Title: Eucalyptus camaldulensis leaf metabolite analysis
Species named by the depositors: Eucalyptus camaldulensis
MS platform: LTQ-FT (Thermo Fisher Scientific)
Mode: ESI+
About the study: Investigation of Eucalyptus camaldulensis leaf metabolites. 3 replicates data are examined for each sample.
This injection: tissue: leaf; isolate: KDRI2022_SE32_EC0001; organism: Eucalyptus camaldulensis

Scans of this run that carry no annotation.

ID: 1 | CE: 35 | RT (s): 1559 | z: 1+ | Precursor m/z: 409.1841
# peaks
124.860(2%)
143.015(4%)
185.168(43%)
189.078(2%)
201.027(12%)
203.114(100%)
207.198(5%)
229.107(50%)
230.077(6%)
231.207(13%)
247.147(74%)
255.084(6%)
289.209(29%)
290.135(1%)
319.291(15%)
331.265(2%)
349.141(30%)
353.251(7%)
365.255(4%)
367.168(5%)
381.249(6%)
390.692(4%)
391.404(12%)

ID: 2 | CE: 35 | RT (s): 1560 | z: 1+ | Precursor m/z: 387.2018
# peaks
123.155(3%)
135.059(2%)
147.136(2%)
149.172(12%)
161.154(5%)
163.197(2%)
179.017(1%)
189.136(11%)
207.162(100%)
225.161(54%)
267.134(5%)
284.174(4%)
288.147(1%)
297.353(9%)
299.136(1%)
306.075(4%)
315.051(1%)
325.236(2%)
327.208(2%)
333.231(3%)
351.163(12%)
357.304(1%)
367.156(2%)
368.370(14%)
369.189(49%)
377.838(5%)

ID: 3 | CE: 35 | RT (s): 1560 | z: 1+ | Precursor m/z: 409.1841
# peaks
143.014(2%)
185.118(62%)
189.142(2%)
201.061(24%)
203.142(100%)
207.204(4%)
207.977(4%)
229.207(98%)
230.197(7%)
231.221(15%)
247.172(84%)
289.088(32%)
290.014(2%)
305.332(6%)
319.107(22%)
325.095(2%)
327.891(10%)
333.279(4%)
339.182(8%)
349.056(15%)
353.183(8%)
367.205(3%)
368.104(4%)
370.212(3%)
381.356(6%)
391.328(17%)
392.160(2%)
394.185(3%)

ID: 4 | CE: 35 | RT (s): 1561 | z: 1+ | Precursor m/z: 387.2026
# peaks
119.053(2%)
123.088(1%)
147.087(3%)
161.025(6%)
163.180(3%)
165.181(2%)
171.172(2%)
179.139(2%)
185.035(2%)
189.117(11%)
207.135(100%)
225.054(59%)
267.089(3%)
297.329(3%)
299.079(1%)
303.063(3%)
306.126(1%)
326.999(3%)
329.263(2%)
333.181(3%)
343.268(1%)
351.091(12%)
357.377(2%)
365.321(1%)
366.987(1%)
368.337(11%)
369.136(50%)
378.045(7%)

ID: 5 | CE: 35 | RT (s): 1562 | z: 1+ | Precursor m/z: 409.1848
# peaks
143.186(2%)
168.014(1%)
175.214(4%)
176.213(4%)
185.104(46%)
186.108(4%)
190.078(1%)
200.960(16%)
203.150(100%)
229.151(62%)
230.129(3%)
231.132(2%)
247.150(59%)
255.148(1%)
289.232(28%)
292.176(2%)
313.277(2%)
319.229(6%)
325.161(4%)
327.981(2%)
339.654(3%)
349.082(34%)
353.020(14%)
367.350(9%)
371.296(2%)
381.402(4%)
391.259(11%)
394.334(2%)

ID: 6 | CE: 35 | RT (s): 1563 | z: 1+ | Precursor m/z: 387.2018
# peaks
147.044(2%)
149.103(11%)
161.154(4%)
162.982(2%)
165.191(3%)
189.174(10%)
207.067(100%)
213.156(2%)
225.149(49%)
267.042(13%)
268.292(2%)
274.958(5%)
297.230(7%)
299.293(7%)
303.184(6%)
306.021(4%)
321.314(4%)
325.117(2%)
327.039(7%)
333.175(5%)
343.194(2%)
351.220(13%)
357.187(4%)
365.060(4%)
365.913(2%)
368.952(62%)
378.122(5%)
378.920(3%)

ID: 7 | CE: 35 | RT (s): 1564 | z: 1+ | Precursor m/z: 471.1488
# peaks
157.129(31%)
185.078(2%)
199.093(3%)
229.187(1%)
259.119(1%)
301.173(31%)
302.292(1%)
305.157(6%)
309.287(3%)
311.093(6%)
319.193(19%)
320.234(3%)
337.187(9%)
364.945(10%)
405.369(1%)
425.116(100%)
443.129(2%)
453.186(1%)

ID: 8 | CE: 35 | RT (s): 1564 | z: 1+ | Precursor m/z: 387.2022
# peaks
135.164(3%)
147.149(3%)
149.156(10%)
163.160(3%)
165.126(2%)
189.215(10%)
203.095(2%)
207.080(100%)
225.093(51%)
267.149(12%)
268.112(2%)
284.142(9%)
297.011(6%)
299.169(12%)
303.222(4%)
306.025(4%)
306.724(2%)
321.281(4%)
325.088(2%)
327.131(4%)
329.168(3%)
333.153(2%)
351.160(10%)
356.746(4%)
365.338(11%)
367.942(5%)
369.080(53%)
378.054(11%)

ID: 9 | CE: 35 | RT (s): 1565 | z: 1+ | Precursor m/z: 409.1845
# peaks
175.994(2%)
185.084(35%)
193.939(1%)
201.188(14%)
203.154(100%)
207.154(3%)
212.187(1%)
229.122(55%)
230.256(7%)
231.256(7%)
247.189(39%)
255.095(3%)
272.766(4%)
289.148(27%)
305.333(2%)
310.979(1%)
318.756(5%)
325.249(2%)
349.295(13%)
353.203(2%)
355.137(1%)
363.202(6%)
367.096(14%)
373.663(1%)
381.185(1%)
391.271(16%)
400.079(1%)

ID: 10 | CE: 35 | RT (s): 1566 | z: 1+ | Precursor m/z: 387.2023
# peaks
119.143(2%)
135.165(3%)
149.124(9%)
163.136(2%)
165.191(2%)
189.147(13%)
207.074(100%)
224.964(49%)
262.188(2%)
267.045(17%)
275.105(3%)
283.999(4%)
287.180(2%)
297.146(3%)
299.226(15%)
303.111(2%)
303.988(2%)
306.097(4%)
321.187(7%)
327.227(3%)
329.210(3%)
333.200(3%)
343.200(2%)
351.109(10%)
365.263(11%)
368.394(16%)
369.103(38%)
378.114(7%)

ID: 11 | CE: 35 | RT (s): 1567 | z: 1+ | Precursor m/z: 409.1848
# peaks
142.988(3%)
185.020(45%)
201.030(18%)
203.172(100%)
229.217(71%)
230.138(4%)
231.154(8%)
244.001(3%)
247.184(30%)
254.207(2%)
255.070(3%)
262.109(5%)
289.167(33%)
293.085(2%)
319.243(11%)
327.723(9%)
342.999(3%)
349.298(25%)
349.990(4%)
353.370(14%)
363.097(17%)
367.152(7%)
369.441(2%)
373.282(1%)
379.290(2%)
381.315(6%)
391.085(13%)
400.295(2%)

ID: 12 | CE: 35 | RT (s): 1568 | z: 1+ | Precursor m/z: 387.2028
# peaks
123.125(3%)
149.151(9%)
161.120(4%)
163.078(4%)
165.200(3%)
189.166(12%)
207.089(100%)
225.030(43%)
262.220(3%)
267.079(29%)
275.108(2%)
283.170(2%)
284.189(4%)
287.283(2%)
297.150(7%)
299.211(19%)
306.086(4%)
321.297(11%)
327.310(4%)
329.210(8%)
341.078(3%)
343.169(4%)
351.207(10%)
365.254(18%)
367.403(3%)
368.447(9%)
369.073(47%)
378.005(6%)

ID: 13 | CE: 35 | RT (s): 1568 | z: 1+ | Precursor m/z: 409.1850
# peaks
165.027(3%)
176.101(4%)
185.074(36%)
186.951(3%)
200.994(9%)
203.124(100%)
229.206(59%)
230.071(5%)
231.149(11%)
243.838(5%)
247.079(38%)
255.132(3%)
289.184(17%)
315.893(2%)
319.262(8%)
327.650(5%)
349.252(25%)
353.097(11%)
363.125(58%)
365.065(3%)
367.212(20%)
371.166(4%)
372.910(3%)
381.215(4%)
387.161(4%)
391.124(24%)
394.360(3%)
400.302(5%)

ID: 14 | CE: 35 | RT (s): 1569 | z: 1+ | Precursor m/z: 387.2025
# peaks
149.117(9%)
189.066(11%)
207.132(97%)
225.073(67%)
262.201(5%)
267.026(100%)
268.093(6%)
273.157(4%)
274.798(7%)
283.983(12%)
284.938(12%)
297.192(14%)
299.129(34%)
299.895(5%)
303.229(6%)
306.240(17%)
321.089(18%)
321.831(10%)
325.103(10%)
327.219(15%)
329.102(25%)
341.116(11%)
343.299(14%)
351.155(17%)
356.782(5%)
365.275(36%)
369.059(88%)
378.024(16%)

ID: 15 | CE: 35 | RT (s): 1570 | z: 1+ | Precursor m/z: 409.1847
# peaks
185.121(36%)
187.201(3%)
201.088(19%)
203.132(100%)
216.157(2%)
218.143(3%)
229.189(51%)
230.065(2%)
231.215(10%)
247.060(41%)
289.116(32%)
311.046(3%)
319.136(11%)
325.102(6%)
332.918(4%)
334.212(3%)
339.327(3%)
349.214(24%)
353.190(13%)
359.229(2%)
363.105(88%)
365.271(3%)
367.113(16%)
373.238(9%)
381.015(3%)
391.159(53%)
393.664(3%)
400.105(15%)

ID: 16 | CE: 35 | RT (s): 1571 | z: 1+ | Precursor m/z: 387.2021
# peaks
147.175(5%)
149.164(13%)
163.108(6%)
189.166(13%)
207.081(100%)
225.017(63%)
262.145(6%)
267.040(84%)
273.257(7%)
283.816(17%)
284.962(15%)
297.029(16%)
299.097(30%)
303.196(7%)
306.213(9%)
321.159(15%)
325.145(9%)
327.128(16%)
329.149(33%)
341.097(12%)
343.017(12%)
351.136(12%)
357.211(6%)
365.264(28%)
368.412(12%)
369.107(97%)
370.156(12%)
377.876(17%)

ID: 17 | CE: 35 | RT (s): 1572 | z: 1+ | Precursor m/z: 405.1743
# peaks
230.886(3%)
240.263(5%)
243.065(24%)
273.213(56%)
274.133(3%)
275.167(25%)
287.153(3%)
292.792(3%)
305.221(100%)
315.100(16%)
317.207(9%)
318.301(4%)
319.226(36%)
324.187(6%)
324.981(2%)
335.304(5%)
339.053(14%)
340.152(5%)
344.927(3%)
347.115(9%)
357.111(7%)
359.167(4%)
361.116(6%)
375.276(8%)
377.013(3%)
387.306(19%)
396.052(7%)
396.716(4%)

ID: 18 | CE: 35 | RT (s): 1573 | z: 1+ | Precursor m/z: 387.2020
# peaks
189.116(13%)
203.166(9%)
204.951(7%)
207.086(97%)
213.271(7%)
225.204(63%)
240.173(12%)
267.003(100%)
273.258(19%)
283.334(15%)
296.951(18%)
299.220(29%)
305.897(28%)
306.978(9%)
321.168(24%)
326.350(9%)
327.276(14%)
329.117(43%)
341.210(15%)
343.261(19%)
351.186(14%)
356.836(18%)
365.185(25%)
365.792(10%)
368.455(16%)
369.117(94%)
370.148(32%)
377.973(34%)

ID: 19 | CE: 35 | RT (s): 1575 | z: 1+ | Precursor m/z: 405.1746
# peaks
214.146(2%)
240.200(4%)
243.232(26%)
245.036(3%)
273.102(49%)
275.147(24%)
294.982(2%)
301.086(4%)
301.975(2%)
305.162(100%)
315.150(7%)
317.121(4%)
318.188(3%)
319.240(30%)
324.165(10%)
333.223(2%)
338.691(6%)
339.359(3%)
345.122(5%)
347.239(5%)
357.099(2%)
359.336(3%)
361.181(4%)
369.298(2%)
375.183(8%)
386.757(9%)
387.364(18%)
396.157(5%)

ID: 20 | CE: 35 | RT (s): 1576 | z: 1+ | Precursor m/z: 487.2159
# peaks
275.069(3%)
335.119(100%)
355.072(3%)

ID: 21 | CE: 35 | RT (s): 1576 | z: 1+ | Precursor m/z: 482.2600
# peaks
227.194(2%)
235.178(5%)
271.123(3%)
285.176(3%)
312.911(3%)
320.238(3%)
328.113(4%)
330.156(2%)
341.211(4%)
364.053(5%)
386.898(2%)
397.116(12%)
401.299(3%)
409.081(4%)
421.393(4%)
422.225(4%)
423.258(3%)
436.069(4%)
437.299(2%)
438.189(6%)
439.168(100%)
440.976(3%)
445.988(3%)
446.689(2%)
464.273(28%)
465.186(12%)
466.797(2%)
472.815(5%)

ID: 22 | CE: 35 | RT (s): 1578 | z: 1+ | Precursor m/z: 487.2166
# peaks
275.101(3%)
335.123(100%)
355.180(2%)

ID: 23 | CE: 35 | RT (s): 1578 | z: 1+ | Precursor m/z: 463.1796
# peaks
203.073(7%)
241.146(1%)
245.084(20%)
275.106(1%)
291.123(4%)
317.033(2%)
329.222(2%)
331.284(5%)
347.118(100%)
359.208(10%)
377.129(44%)
445.101(2%)

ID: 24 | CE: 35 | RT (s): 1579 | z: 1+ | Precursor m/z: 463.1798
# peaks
203.081(9%)
241.215(2%)
245.087(20%)
291.079(4%)
317.144(1%)
329.142(2%)
331.243(5%)
347.120(100%)
359.143(10%)
377.115(44%)
445.103(2%)

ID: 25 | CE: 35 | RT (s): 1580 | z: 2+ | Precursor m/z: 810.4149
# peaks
308.153(4%)
421.317(2%)
456.263(4%)
538.113(3%)
666.085(23%)
671.580(2%)
680.047(90%)
680.974(7%)
722.414(14%)
723.022(13%)
727.670(7%)
736.361(100%)
737.004(76%)
788.098(33%)
788.948(3%)
793.240(13%)
794.073(5%)
801.657(5%)
994.411(5%)
995.536(3%)
1065.505(14%)
1066.525(6%)
1164.553(29%)
1165.553(13%)
1166.578(3%)
1221.531(12%)
1222.573(7%)
1358.671(2%)

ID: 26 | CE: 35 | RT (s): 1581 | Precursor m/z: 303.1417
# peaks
122.105(3%)
127.076(3%)
141.165(35%)
153.187(4%)
172.164(3%)
179.023(5%)
184.996(93%)
187.174(2%)
215.022(9%)
222.048(12%)
224.955(11%)
241.146(7%)
242.935(8%)
244.222(10%)
245.180(2%)
247.153(2%)
259.107(29%)
261.159(4%)
262.980(4%)
267.311(10%)
271.128(5%)
273.141(14%)
275.120(10%)
282.105(18%)
282.827(2%)
285.100(100%)
286.104(17%)
294.277(17%)

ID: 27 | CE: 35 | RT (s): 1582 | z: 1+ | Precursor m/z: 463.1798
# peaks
185.080(1%)
203.149(9%)
241.225(1%)
245.075(19%)
275.157(1%)
291.203(4%)
317.100(1%)
329.115(2%)
331.166(6%)
347.116(100%)
359.193(10%)
377.150(43%)
445.088(3%)

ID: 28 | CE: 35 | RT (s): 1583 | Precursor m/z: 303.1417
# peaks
137.010(2%)
144.977(2%)
159.063(3%)
161.955(1%)
177.144(2%)
179.213(1%)
185.142(100%)
201.069(13%)
207.022(1%)
213.247(4%)
218.967(2%)
222.167(4%)
232.982(1%)
241.263(4%)
243.041(2%)
257.305(4%)
261.238(2%)
274.319(12%)
275.089(7%)
280.026(2%)
285.026(55%)
285.962(8%)

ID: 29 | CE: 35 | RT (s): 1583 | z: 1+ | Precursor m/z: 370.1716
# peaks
159.201(6%)
177.119(25%)
185.188(1%)
203.056(2%)
208.206(2%)
209.052(2%)
250.317(2%)
260.129(3%)
260.769(1%)
277.294(2%)
280.150(2%)
282.329(8%)
289.191(7%)
303.194(1%)
304.130(1%)
309.146(3%)
310.202(14%)
317.227(1%)
326.657(2%)
327.325(5%)
335.066(95%)
348.149(2%)
351.816(5%)
352.813(100%)
361.262(14%)

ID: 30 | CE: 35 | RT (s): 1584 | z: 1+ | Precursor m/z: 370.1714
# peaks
159.184(5%)
177.111(32%)
208.119(2%)
277.291(1%)
280.130(2%)
282.187(4%)
286.725(1%)
289.151(3%)
304.235(1%)
310.193(5%)
317.212(2%)
327.401(1%)
335.058(97%)
348.060(2%)
351.787(6%)
352.805(100%)
360.761(50%)

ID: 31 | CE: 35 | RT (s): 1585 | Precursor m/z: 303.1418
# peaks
141.167(16%)
172.877(2%)
185.064(88%)
188.114(2%)
189.217(2%)
193.007(4%)
212.788(1%)
220.997(3%)
241.189(6%)
243.090(3%)
253.007(4%)
257.074(2%)
259.191(7%)
267.203(2%)
270.908(4%)
275.102(14%)
282.330(9%)
285.057(100%)
286.130(4%)
288.302(3%)
290.780(5%)
294.354(2%)

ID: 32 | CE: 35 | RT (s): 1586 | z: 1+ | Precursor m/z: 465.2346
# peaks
203.214(5%)
205.144(3%)
245.125(9%)
246.181(7%)
247.193(9%)
293.166(5%)
303.212(100%)
304.204(3%)
315.269(3%)
331.301(8%)
332.388(6%)
333.273(10%)
347.160(16%)
348.135(25%)
349.162(86%)
359.256(3%)
360.996(25%)
375.130(3%)
377.242(7%)
378.133(15%)
379.220(58%)
397.253(11%)
399.171(4%)
401.153(5%)
419.154(5%)
421.284(3%)
429.152(13%)
447.176(65%)

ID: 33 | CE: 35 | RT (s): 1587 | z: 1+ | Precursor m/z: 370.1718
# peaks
177.107(31%)
203.071(1%)
208.185(1%)
282.316(3%)
308.963(1%)
310.185(7%)
327.251(2%)
335.136(100%)
352.113(17%)
352.886(90%)
360.755(35%)

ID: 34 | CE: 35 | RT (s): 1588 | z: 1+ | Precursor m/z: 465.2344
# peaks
203.122(5%)
245.121(6%)
246.161(5%)
247.258(5%)
277.070(4%)
295.121(2%)
303.219(100%)
304.274(4%)
321.087(2%)
331.325(2%)
332.200(2%)
333.287(10%)
345.255(2%)
347.140(11%)
348.141(23%)
349.142(56%)
359.070(2%)
361.163(15%)
377.232(4%)
378.282(11%)
379.186(33%)
397.108(3%)
399.224(3%)
421.064(4%)
429.180(10%)
433.099(2%)
434.984(2%)
447.213(51%)

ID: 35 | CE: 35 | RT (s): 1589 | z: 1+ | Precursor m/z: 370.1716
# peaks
113.107(1%)
148.143(1%)
177.073(25%)
185.194(3%)
208.209(4%)
209.077(4%)
243.305(2%)
246.110(1%)
250.078(3%)
251.212(2%)
280.118(4%)
282.213(2%)
304.023(2%)
309.100(4%)
310.233(26%)
326.022(2%)
327.264(8%)
329.113(2%)
335.121(100%)
339.700(2%)
341.273(1%)
352.136(27%)
352.810(82%)
360.756(56%)

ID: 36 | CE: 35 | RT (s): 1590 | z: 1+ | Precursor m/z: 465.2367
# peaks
153.040(3%)
203.144(5%)
204.212(2%)
205.136(4%)
245.079(4%)
246.196(4%)
247.105(5%)
294.994(3%)
303.125(100%)
315.095(2%)
331.359(5%)
333.298(7%)
345.312(4%)
347.143(13%)
348.156(17%)
349.110(59%)
359.263(2%)
361.139(10%)
377.146(3%)
378.178(12%)
379.124(33%)
397.290(3%)
399.303(4%)
405.237(2%)
419.244(4%)
421.188(5%)
429.337(7%)
447.166(43%)

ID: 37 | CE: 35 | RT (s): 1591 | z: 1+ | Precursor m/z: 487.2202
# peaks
275.116(4%)
335.114(100%)

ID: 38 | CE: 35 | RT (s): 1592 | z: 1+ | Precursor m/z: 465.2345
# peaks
153.116(2%)
203.166(4%)
205.057(2%)
245.310(4%)
277.188(4%)
285.104(3%)
293.229(2%)
303.089(100%)
313.150(2%)
331.219(2%)
332.994(8%)
345.139(2%)
347.111(15%)
348.131(13%)
349.204(59%)
361.238(5%)
363.178(2%)
375.143(2%)
377.294(4%)
378.237(8%)
379.208(31%)
397.217(3%)
399.206(3%)
405.225(2%)
411.207(3%)
421.270(3%)
429.271(8%)
447.173(39%)

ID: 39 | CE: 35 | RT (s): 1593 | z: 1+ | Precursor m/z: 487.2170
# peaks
275.132(4%)
335.099(100%)

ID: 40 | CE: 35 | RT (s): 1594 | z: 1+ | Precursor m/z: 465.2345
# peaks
203.155(5%)
205.127(3%)
247.110(2%)
277.186(6%)
295.023(4%)
303.099(100%)
304.214(2%)
313.039(3%)
319.120(3%)
324.081(2%)
332.252(2%)
333.277(5%)
343.198(2%)
347.143(9%)
348.111(15%)
349.117(50%)
361.020(4%)
375.270(3%)
377.001(5%)
378.255(6%)
379.148(28%)
397.287(5%)
411.345(3%)
418.960(3%)
421.363(7%)
429.242(9%)
432.989(2%)
447.223(43%)

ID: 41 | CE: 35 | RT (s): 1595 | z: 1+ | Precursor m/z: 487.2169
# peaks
275.163(4%)
335.107(100%)

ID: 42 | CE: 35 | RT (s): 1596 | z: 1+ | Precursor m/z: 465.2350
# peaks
153.188(4%)
203.070(4%)
204.187(3%)
205.150(3%)
207.200(2%)
277.071(8%)
293.099(2%)
294.984(2%)
303.081(100%)
319.153(4%)
324.181(3%)
331.228(3%)
333.204(4%)
347.168(12%)
348.244(15%)
349.227(55%)
361.127(6%)
376.997(3%)
378.219(7%)
379.200(22%)
397.113(7%)
399.208(2%)
405.280(3%)
419.111(4%)
421.255(4%)
429.164(12%)
446.676(5%)
447.283(44%)

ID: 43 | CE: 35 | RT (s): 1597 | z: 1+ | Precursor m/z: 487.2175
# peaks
275.229(4%)
335.109(100%)

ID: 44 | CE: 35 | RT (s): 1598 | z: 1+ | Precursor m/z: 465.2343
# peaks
153.184(2%)
203.113(4%)
205.145(6%)
277.106(14%)
303.080(100%)
304.255(5%)
319.108(3%)
324.090(5%)
331.226(3%)
332.230(2%)
333.237(3%)
347.091(11%)
348.142(14%)
349.191(43%)
361.204(4%)
375.177(4%)
377.118(2%)
378.159(5%)
379.196(22%)
385.030(3%)
397.216(8%)
399.218(2%)
411.138(2%)
419.063(6%)
421.255(3%)
429.221(10%)
435.211(2%)
447.138(46%)

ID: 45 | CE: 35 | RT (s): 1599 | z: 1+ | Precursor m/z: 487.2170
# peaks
275.217(4%)
335.112(100%)

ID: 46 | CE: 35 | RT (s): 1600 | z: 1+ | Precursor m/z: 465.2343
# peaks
185.111(3%)
203.014(4%)
204.109(3%)
205.114(3%)
277.025(34%)
285.208(3%)
303.098(100%)
304.272(4%)
314.955(2%)
319.145(3%)
321.085(3%)
324.153(8%)
332.188(4%)
333.224(11%)
345.176(3%)
347.223(12%)
348.139(14%)
349.190(51%)
361.206(5%)
375.160(3%)
377.185(6%)
378.156(5%)
379.142(23%)
397.145(8%)
419.198(7%)
421.326(4%)
429.189(10%)
447.137(57%)

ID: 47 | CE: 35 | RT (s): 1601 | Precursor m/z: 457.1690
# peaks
227.151(3%)
245.134(3%)
289.159(4%)
371.217(9%)
395.222(1%)
413.226(100%)

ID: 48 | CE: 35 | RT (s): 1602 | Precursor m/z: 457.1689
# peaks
227.142(3%)
245.162(3%)
289.121(4%)
371.214(8%)
395.190(1%)
413.185(100%)

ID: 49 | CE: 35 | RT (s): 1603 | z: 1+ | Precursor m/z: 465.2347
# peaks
203.161(4%)
205.167(5%)
277.029(97%)
285.232(3%)
303.086(100%)
304.178(3%)
319.204(3%)
321.003(10%)
324.071(6%)
331.250(4%)
332.266(3%)
333.221(5%)
347.210(18%)
348.110(20%)
349.128(68%)
361.145(4%)
375.142(5%)
377.122(3%)
378.102(5%)
379.116(26%)
385.197(6%)
397.160(5%)
399.180(4%)
402.993(3%)
405.150(3%)
419.211(5%)
429.229(14%)
447.142(52%)

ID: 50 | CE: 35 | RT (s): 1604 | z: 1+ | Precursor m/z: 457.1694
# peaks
227.179(3%)
245.150(3%)
289.153(4%)
371.238(8%)
395.154(2%)
413.198(100%)

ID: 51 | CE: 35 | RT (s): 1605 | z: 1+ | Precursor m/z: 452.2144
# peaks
138.118(9%)
272.877(18%)
290.059(8%)
296.118(9%)
298.255(7%)
300.195(4%)
305.046(7%)
312.164(8%)
327.172(5%)
330.075(5%)
347.239(8%)
358.138(16%)
362.023(6%)
371.169(7%)
379.269(10%)
385.786(4%)
390.295(8%)
392.324(9%)
394.346(100%)
395.365(7%)
406.082(14%)
407.127(16%)
408.222(12%)
427.447(4%)
434.178(35%)
435.198(20%)
437.717(7%)
443.200(14%)
